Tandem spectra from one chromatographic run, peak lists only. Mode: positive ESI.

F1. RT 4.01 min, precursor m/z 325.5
124.2=19 136.2=100 153.3=63 218.3=21 250.4=16
278.4=50 308.4=17 325.5=29 325.5=59 325.5=16

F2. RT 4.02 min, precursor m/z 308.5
120.2=9 191.3=6 192.3=11 231.3=6 277.4=6
291.4=19 308.4=8 308.5=20 308.5=100 308.5=14

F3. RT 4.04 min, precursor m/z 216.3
71.1=14 99.1=100 105.1=10 135.2=10 152.2=8
163.2=20 181.3=42 199.3=18 216.3=13 216.3=7

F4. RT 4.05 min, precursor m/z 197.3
71.1=27 74.2=17 93.2=9 99.1=100 105.1=26
115.1=9 121.2=8 135.2=22 163.2=17 181.3=12

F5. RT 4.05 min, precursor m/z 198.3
55.1=12 112.2=18 124.2=58 138.2=18 156.3=18
166.3=60 198.3=13 198.3=100 198.3=23 198.4=13

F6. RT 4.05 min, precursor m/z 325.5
136.2=100 153.3=71 218.3=27 250.4=18 278.4=55
307.4=30 308.4=23 325.5=65 325.5=94 325.5=37

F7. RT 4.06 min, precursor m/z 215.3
55.1=19 79.1=27 81.2=40 109.2=29 123.2=31
137.2=41 151.2=97 169.3=100 179.2=25 197.3=20

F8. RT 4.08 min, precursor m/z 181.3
93.2=30 95.1=41 99.1=53 105.1=48 117.1=100
121.2=55 135.2=28 181.2=58 181.3=32 181.3=41

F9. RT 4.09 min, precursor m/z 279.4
149.2=24 219.3=40 219.3=8 233.4=9 234.3=8
247.4=16 261.4=24 279.4=85 279.4=100 279.4=25

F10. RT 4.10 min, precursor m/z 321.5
243.4=4 245.4=4 277.4=6 289.4=9 303.4=4
303.4=20 321.4=6 321.5=100 321.5=30 321.5=4

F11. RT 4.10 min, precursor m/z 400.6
111.2=13 155.2=17 164.3=13 169.2=26 319.4=19
347.5=19 365.4=16 365.5=30 383.5=15 400.6=100

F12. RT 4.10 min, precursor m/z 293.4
173.5=6 215.3=7 233.4=7 243.4=9 261.4=7
275.4=4 275.4=22 293.4=10 293.4=100 293.5=11

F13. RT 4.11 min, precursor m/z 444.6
111.2=41 129.2=50 269.5=44 363.5=47 381.5=48
391.5=69 391.5=35 409.5=100 409.6=38 427.5=54

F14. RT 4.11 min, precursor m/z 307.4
104.1=18 140.2=13 168.2=11 257.3=13 275.4=10
289.4=33 289.4=11 307.4=84 307.5=100 307.5=21

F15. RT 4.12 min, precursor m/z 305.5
173.5=3 205.3=3 206.3=2 245.4=2 273.4=2
287.4=5 288.4=2 305.4=9 305.5=100 305.5=13

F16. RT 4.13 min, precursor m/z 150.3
91.1=100 119.2=22 150.3=13

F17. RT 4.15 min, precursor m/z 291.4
174.2=13 232.3=35 246.4=12 250.3=16 259.3=15
273.4=13 274.4=27 291.4=100 291.4=98 291.5=45

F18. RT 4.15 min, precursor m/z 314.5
89.1=67 133.2=50 149.2=100 182.3=19 240.4=26
283.5=94 314.5=26 314.5=33 314.5=97 314.5=50

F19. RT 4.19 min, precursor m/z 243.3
55.1=53 57.1=100 83.2=19 99.1=56 143.2=29
225.4=13 243.3=24 243.4=24 243.4=52 243.4=38

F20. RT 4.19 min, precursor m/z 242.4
57.1=13 100.2=22 132.1=8 138.3=15 160.1=8
182.3=9 242.4=20 242.4=10 242.4=13 242.4=100

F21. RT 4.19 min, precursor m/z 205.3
146.2=5 149.2=9 159.2=24 159.3=4 173.5=4
187.3=8 205.3=4 205.3=100 205.3=5 205.3=21

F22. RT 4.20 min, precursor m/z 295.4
120.2=37 166.3=27 177.3=17 221.3=40 235.3=21
277.4=23 295.4=100 295.5=67 295.5=17 295.5=70

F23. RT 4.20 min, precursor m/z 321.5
173.5=3 219.3=7 259.4=9 261.4=4 275.4=4
289.4=6 303.4=16 321.4=3 321.5=100 321.5=20

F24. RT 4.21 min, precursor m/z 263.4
116.2=4 120.2=3 203.3=8 217.3=4 231.3=23
245.3=4 245.4=16 263.4=9 263.4=100 263.4=4

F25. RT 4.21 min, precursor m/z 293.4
70.1=17 149.2=7 206.3=9 243.4=14 261.4=13
275.4=18 276.4=7 293.4=10 293.4=100 293.5=13

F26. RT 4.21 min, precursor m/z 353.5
139.2=8 219.3=17 292.4=9 321.4=7 335.5=10
336.4=12 353.4=6 353.5=21 353.5=100 353.6=26

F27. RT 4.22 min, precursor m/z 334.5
164.3=7 173.5=4 303.4=4 316.5=2 317.4=4
317.5=8 334.5=6 334.5=24 334.5=100 334.6=4

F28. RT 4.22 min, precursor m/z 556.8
83.1=8 124.2=20 156.3=5 160.3=6 174.3=100
175.3=12 182.3=4 218.3=4 352.5=6 556.8=9

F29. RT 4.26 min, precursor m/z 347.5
173.5=4 242.3=6 255.4=8 283.4=3 287.4=4
315.4=100 316.5=12 347.5=6 347.5=71 347.5=12

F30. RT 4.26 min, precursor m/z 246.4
60.1=8 85.1=100 99.1=21 101.2=4 130.2=5
187.3=15 246.4=6 246.4=46 246.4=42 246.4=21

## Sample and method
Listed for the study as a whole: Synechococcus, environmental samples
Mass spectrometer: Orbitrap ID-X
Preparation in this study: Solid-phase extraction (PPL) of marine DOM and algal extracts; LC-MS/MS on Orbitrap ID-X, positive mode, data-dependent MS2.
Extract: PPL solid-phase extraction
Method: Orbitrap ID-X, positive mode, MS2
Material: marine dissolved organic matter
Data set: DOM Interlab-LCMS 2021 - lab13
Keywords: DOM, Interlab study
